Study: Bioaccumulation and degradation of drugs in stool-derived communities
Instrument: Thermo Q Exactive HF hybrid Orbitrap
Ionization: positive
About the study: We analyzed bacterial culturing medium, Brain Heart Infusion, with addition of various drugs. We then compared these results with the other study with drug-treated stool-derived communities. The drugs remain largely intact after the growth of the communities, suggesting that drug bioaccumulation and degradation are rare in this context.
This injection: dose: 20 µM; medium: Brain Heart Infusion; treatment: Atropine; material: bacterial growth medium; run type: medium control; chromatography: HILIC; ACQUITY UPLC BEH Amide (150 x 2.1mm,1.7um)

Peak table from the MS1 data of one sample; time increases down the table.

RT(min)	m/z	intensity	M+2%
2.30	240.1453	6.0e5	-
2.30	211.1443	5.0e5	-
2.31	409.9205	4.4e6	-
2.31	282.0487	3.6e6	-
2.31	206.8858	3.5e6	-
2.31	528.9948	2.5e6	-
2.31	124.9227	2.2e6	-
2.31	404.1346	1.8e6	-
2.31	244.0928	1.3e6	-
2.31	201.0887	1.2e6	-
2.31	208.8841	8.3e5	-
2.31	294.1154	7.4e5	-
2.31	290.8472	4.0e6	-
2.31	131.1179	3.9e6	-
2.31	411.0485	2.0e6	-
2.31	114.0915	1.9e6	-
2.31	437.2160	1.6e6	-
2.31	471.2007	1.5e6	-
2.31	331.1168	1.3e6	-
2.31	117.1023	9.4e5	-
2.31	158.1176	5.3e5	-
2.32	433.2446	2.6e6	-
2.32	399.2600	2.4e6	-
2.32	465.1748	1.6e6	-
2.32	302.1500	1.6e6	-
2.32	87.0938	1.6e6	-
2.32	292.8454	1.4e6	-
2.32	293.9731	1.2e6	-
2.32	249.1268	1.1e6	-
2.32	403.1491	1.1e6	-
2.32	377.9346	1.0e6	-
2.32	379.0620	8.2e5	-
2.32	587.3185	7.5e5	-
2.32	488.0966	6.6e5	-
2.32	79.9901	6.1e5	-
2.33	377.0641	3.8e6	-
2.33	265.1118	3.4e6	-
2.33	375.9364	3.3e6	-
2.33	461.0256	2.0e6	-
2.33	427.2188	1.9e6	-
2.33	544.9865	1.0e6	-
2.33	281.9461	6.4e5	-
2.33	173.1286	2.5e6	-
2.33	524.3081	2.1e6	-
2.33	131.6775	2.1e6	-
2.33	132.5284	2.0e6	-
2.33	242.1612	2.0e6	-
2.33	345.1843	1.7e6	-
2.33	195.1605	1.6e6	-
2.33	131.6745	1.0e6	-
2.33	280.8188	9.2e5	-
2.33	75.0322	9.1e5	-
2.33	302.5213	8.9e5	-
2.33	558.3131	7.6e5	-
2.33	294.2275	6.9e5	-
2.33	245.1859	4.9e5	-
2.34	209.1283	2.5e6	-
2.34	431.2323	1.8e6	-
2.34	305.0665	1.7e6	-
2.34	264.1109	8.1e5	-
2.34	469.1879	7.3e5	-
2.34	441.2343	6.0e5	-
2.35	295.1653	2.3e6	-
2.35	618.2591	1.6e6	-
2.35	300.0417	1.4e6	-
2.35	360.1918	1.2e6	-
2.35	569.7703	1.1e6	-
2.35	607.3814	7.3e5	-
2.35	171.1129	6.7e5	-
2.35	104.1073	5.7e5	-
2.35	656.2151	5.1e5	-
2.36	330.1660	3.6e6	-
2.36	69.0703	3.0e6	-
2.36	203.2231	2.5e6	-
2.36	196.0969	2.1e6	-
2.36	550.7925	1.8e6	-
2.36	588.3506	1.6e6	-
2.36	631.3448	1.1e6	-
2.36	230.1520	1.0e6	-
2.36	333.1209	6.2e5	-
2.36	669.3005	5.6e5	-
2.37	144.1019	3.4e6	-
2.37	326.1477	3.1e6	-
2.37	233.0436	1.8e6	-
2.37	368.1220	1.7e6	-
2.37	270.1562	1.5e6	-
2.37	711.3608	1.4e6	-
2.37	370.1739	1.3e6	-
2.37	479.2980	8.1e5	-
2.37	384.1895	7.6e5	-
2.37	286.1397	7.6e5	-
2.37	600.2463	7.3e5	-
2.37	765.4860	7.2e5	-
2.37	404.1584	7.0e5	-
2.37	463.2550	5.4e5	-
2.37	89.0601	3.5e5	-
2.38	360.1321	4.1e6	-
2.38	182.0812	3.3e6	-
2.38	212.1394	2.4e6	-
2.38	160.0969	1.7e6	-
2.38	356.1586	1.5e6	-
2.38	358.1197	1.3e6	-
2.38	227.1520	1.2e6	-
2.38	132.1246	1.1e6	-
2.38	366.2019	9.7e5	-
2.38	204.1232	9.4e5	-
2.38	403.2552	8.3e5	-
2.38	213.1235	8.1e5	-
2.38	222.1964	7.6e5	-
2.38	425.2758	5.7e5	-
2.38	838.4457	4.1e6	-
2.38	313.1276	4.0e6	-
2.38	320.1636	3.7e6	-
2.38	318.2023	2.2e6	-
2.38	617.3301	2.2e6	-
2.38	461.2605	1.9e6	-
2.38	591.2538	1.6e6	-
2.38	130.0865	1.2e6	-
2.38	673.2954	1.2e6	-
2.38	539.3189	1.1e6	-
2.38	689.4342	1.1e6	-
2.38	102.0916	9.8e5	-
2.38	585.2529	8.0e5	-
2.38	429.2703	7.5e5	-
2.39	553.2980	4.4e6	-
2.39	326.2074	3.4e6	-
2.39	346.2339	3.3e6	-
2.39	859.3951	1.3e6	-
2.39	547.2971	1.2e6	-
2.39	80.0499	8.4e5	-
2.40	443.2862	3.2e6	-
2.40	821.4392	2.2e6	-
2.40	140.0681	2.1e6	-
2.40	236.1623	1.5e6	-
2.41	462.3035	3.9e6	-
2.41	118.4493	3.0e6	-
2.41	257.1473	2.7e6	-
2.41	198.1237	1.5e6	-
2.41	104.0708	1.5e6	-
2.41	527.3191	8.2e5	-
2.41	117.7252	2.5e6	-
2.41	636.3427	1.5e6	-
2.42	62.0606	3.5e6	-
2.42	292.1653	3.3e6	-
2.42	405.2708	2.0e6	-
2.42	97.0763	1.9e6	-
2.43	326.1476	3.3e6	-
2.43	70.0656	1.8e6	-
2.43	614.3062	1.6e6	-
2.43	64.0381	1.0e6	-
2.43	635.3393	4.2e6	-
2.43	600.2464	3.4e6	-
2.43	805.3901	2.7e6	-
2.43	224.1392	2.4e6	-
2.43	300.1917	2.3e6	-
2.43	673.2950	2.1e6	-
2.43	510.3288	1.7e6	-
2.43	389.2393	1.7e6	-
2.43	486.2923	1.3e6	-
2.43	383.2291	1.2e6	-
2.43	167.0896	1.1e6	-
2.43	371.2288	9.5e5	-
2.43	352.1868	7.3e5	-
2.44	276.1341	2.8e6	-
2.44	518.2639	2.2e6	-
2.44	417.2134	2.1e6	-
2.44	553.3342	2.0e6	-
2.44	243.1089	1.6e6	-
2.44	450.2448	1.5e6	-
2.44	345.2130	1.2e6	-
2.44	357.1768	1.2e6	-
2.44	736.4293	9.5e5	-
2.44	148.0427	8.9e5	-
2.44	235.1189	7.1e5	-
2.44	238.1549	5.6e5	-
2.44	134.0313	5.2e5	-
2.44	408.2246	5.1e5	-
2.44	303.1550	4.7e5	-
2.45	102.0552	4.0e6	-
2.45	151.0578	3.1e6	-
2.45	747.3377	2.8e6	-
2.45	796.3634	2.2e6	-
2.45	242.1134	1.9e6	-
2.45	87.0266	1.5e6	-
2.45	146.0812	1.5e6	-
2.45	141.0819	1.3e6	-
2.45	254.1608	1.3e6	-
2.45	401.2874	1.0e6	-
2.45	61.0113	9.5e5	-
2.45	814.4552	9.2e5	-
2.45	157.1022	9.1e5	-
2.45	166.0532	8.4e5	-
2.45	151.0552	7.3e5	-
2.45	231.1703	6.8e5	-
2.45	473.2970	6.4e5	-
2.45	364.1877	5.7e5	-
2.45	172.1080	5.3e5	-
2.45	297.1556	4.1e5	-
2.45	125.0711	3.6e5	-
2.45	195.1605	3.0e6	-
2.45	306.1467	1.3e6	-
2.45	126.1027	1.1e6	-
2.45	429.2706	9.6e5	-
2.45	314.2075	7.9e5	-
2.45	241.1546	7.4e5	-
2.45	769.4821	6.0e5	-
2.45	300.2027	5.2e5	-
2.45	444.2817	4.6e5	-
2.45	200.1645	3.9e5	-
2.46	221.0920	9.3e5	-
2.46	72.5997	6.9e5	-
2.46	295.1765	3.8e5	-
2.46	272.1968	3.3e5	-
2.47	72.4882	2.1e6	-
2.47	274.1760	1.8e6	-
2.47	652.9046	1.5e6	-
2.47	357.2133	1.4e6	-
2.47	72.4895	1.2e6	-
2.47	157.0972	1.2e6	-
2.47	155.0814	1.1e6	-
2.47	163.0979	9.3e5	-
2.47	365.1919	9.0e5	-
2.47	163.1022	7.1e5	-
2.47	359.2288	7.0e5	-
2.47	217.1183	6.2e5	-
2.47	377.1919	5.1e5	-
2.47	723.4391	4.7e5	-
2.47	403.2551	4.6e5	-
2.47	302.5215	4.2e5	-
2.47	189.0870	4.1e5	-
2.47	851.5346	4.0e5	-
2.47	244.1292	3.9e5	-
2.47	706.3235	3.5e5	-
2.47	378.2022	3.9e6	-
2.47	286.1760	3.6e6	-
2.47	472.2764	2.0e6	-
2.47	86.0604	2.0e6	-
2.47	330.2024	1.9e6	-
2.47	270.1560	1.6e6	-
2.47	449.2395	1.3e6	-
2.47	289.1393	1.2e6	-
2.47	263.1714	6.6e5	-
2.47	254.1135	6.4e5	-
2.47	198.1238	5.6e5	-
2.47	447.2272	5.5e5	-
2.47	391.2087	5.5e5	-
2.47	385.2084	5.0e5	-
2.47	350.1726	4.8e5	-
2.47	229.1182	4.0e5	-
2.47	525.3031	3.8e5	-
2.47	289.1175	3.6e5	-
2.47	288.6787	3.3e5	-
2.48	411.2601	3.9e6	-
2.48	130.0863	2.8e6	-
2.48	546.2923	1.5e6	-
2.48	373.2446	1.5e6	-
2.48	187.1077	1.4e6	-
2.48	245.1497	1.4e6	-
2.48	470.2976	1.3e6	-
2.48	698.4085	1.2e6	-
2.48	367.1500	1.2e6	-
2.48	103.0868	8.9e5	-
2.48	158.0811	7.6e5	-
2.48	218.1023	6.5e5	-
2.48	201.1234	6.0e5	-
2.48	302.2074	5.6e5	-
2.48	226.0823	4.7e5	-
2.48	479.2974	4.1e5	-
2.48	147.0895	4.1e5	-
2.48	176.0917	3.9e5	-
2.48	506.2972	3.5e5	-
2.49	659.3399	4.1e6	8
2.49	433.2420	2.9e6	-
2.49	181.0971	2.6e6	-
2.49	681.3218	2.5e6	-
2.49	245.1608	2.4e6	-
2.49	780.3900	2.0e6	-
2.49	72.0812	1.7e6	-
2.49	245.1244	1.5e6	-
2.49	262.1185	1.3e6	-
2.49	354.2000	1.3e6	-
2.49	310.1739	1.1e6	-
2.49	141.0659	1.0e6	-
2.49	122.0635	9.2e5	-
2.49	720.3912	9.0e5	-
2.49	224.1757	8.5e5	-
2.49	620.2729	7.3e5	-
2.49	156.0767	5.8e5	-
2.49	446.2612	4.6e5	-
2.49	100.1123	4.2e5	-
2.50	225.1210	3.5e6	-
2.50	74.0969	2.7e6	-
2.50	708.3807	1.6e6	-
2.50	89.0713	1.2e6	-
2.50	134.1126	1.2e6	-
2.50	328.1393	1.1e6	-
2.50	562.2903	9.7e5	-
2.50	183.1128	9.1e5	-
2.50	555.2447	7.7e5	-
2.50	588.3028	7.0e5	-
2.50	105.0371	6.4e5	-
2.50	275.0614	5.7e5	-
2.50	201.1367	3.7e5	-
2.50	316.1503	3.5e5	-
2.50	243.1339	2.2e6	-
2.50	247.1029	1.9e6	-
2.50	525.2669	1.8e6	-
2.50	551.2995	1.5e6	-
2.50	573.2816	1.2e6	-
2.50	245.0896	8.3e5	-
2.50	181.0583	8.2e5	-
2.50	194.0222	4.9e5	-
2.50	90.0917	3.7e5	-
2.51	124.0870	1.5e6	-
2.51	730.3619	1.3e6	-
2.51	607.2752	1.3e6	-
2.51	547.2487	1.2e6	-
2.51	315.0901	1.0e6	-
2.51	641.2691	7.1e5	-
2.51	770.8502	7.1e5	-
2.51	259.1029	6.9e5	-
2.51	383.0776	5.4e5	-
2.51	709.2562	4.5e5	-
2.51	335.0590	4.5e5	-
2.51	327.0902	3.9e5	-
2.51	524.3080	3.8e5	-
2.51	403.0462	3.2e5	-
2.51	245.0508	3.0e6	-
2.51	313.0381	1.8e6	-
2.51	165.0546	1.0e6	-
2.51	267.0716	7.5e5	-
2.51	350.1210	6.7e5	-
2.51	201.0870	5.7e5	-
2.51	569.2308	5.4e5	-
2.51	449.0131	5.3e5	-
2.51	105.0425	5.2e5	-
2.51	165.0134	4.6e5	-
2.51	331.2077	4.4e5	-
2.51	236.1118	4.4e5	-
2.51	675.2631	4.4e5	-
2.52	362.0197	3.2e6	-
2.52	294.0323	1.8e6	-
2.52	634.8759	1.7e6	-
2.52	381.0256	1.3e6	-
2.52	702.8635	1.0e6	-
2.52	136.0757	1.0e6	-
2.52	430.0074	9.7e5	-
2.52	376.1868	8.1e5	-
2.52	705.9493	6.9e5	-
2.52	132.0033	5.3e5	-
2.52	838.8377	5.3e5	-
2.52	773.9368	4.5e5	-
2.52	565.9817	4.4e5	-
2.52	497.9946	4.2e5	-
2.53	87.0444	4.2e6	-
2.53	498.9012	4.1e6	-
2.53	433.9998	4.0e6	-
2.53	501.9874	2.7e6	-
2.53	185.1148	2.4e6	-
2.53	566.8886	2.2e6	-
2.53	569.9747	1.4e6	-
2.53	637.9620	1.1e6	-
2.53	119.0835	7.7e5	-
2.53	101.0034	7.0e5	-
2.53	437.0859	5.7e5	-
2.53	301.1106	5.3e5	-
2.53	573.0604	4.9e5	-
2.53	505.0734	4.3e5	-
2.53	369.0983	4.1e5	-
2.53	203.0768	3.9e5	-
2.53	841.9230	3.4e5	-
2.53	304.0588	3.2e5	-
2.53	236.0715	1.3e6	-
2.53	170.1004	7.9e5	-
2.53	176.0658	7.2e5	-
2.53	399.2351	7.0e5	-
2.53	218.1516	4.9e5	-
2.53	703.3040	4.3e5	-
2.53	274.0276	4.3e5	-
2.53	413.0883	4.1e5	-
2.53	331.1687	3.7e5	-
2.53	577.2266	3.7e5	-
2.53	335.1253	3.4e5	-
2.54	146.1175	3.8e6	-
2.54	301.0747	2.8e6	-
2.54	126.1366	2.8e6	-
2.54	313.0745	9.7e5	-
2.54	277.1134	9.7e5	-
2.54	345.1009	8.2e5	-
2.54	519.1859	6.4e5	-
2.54	437.0493	6.3e5	-
2.54	80.1314	5.7e5	-
2.54	449.0498	5.2e5	-
2.54	589.1468	5.1e5	-
2.54	505.0373	4.2e5	-
2.54	416.1398	3.8e5	-
2.54	338.1187	3.7e5	-
2.54	517.0367	3.6e5	-
2.54	304.1243	3.6e5	-
2.54	424.2166	3.6e5	-
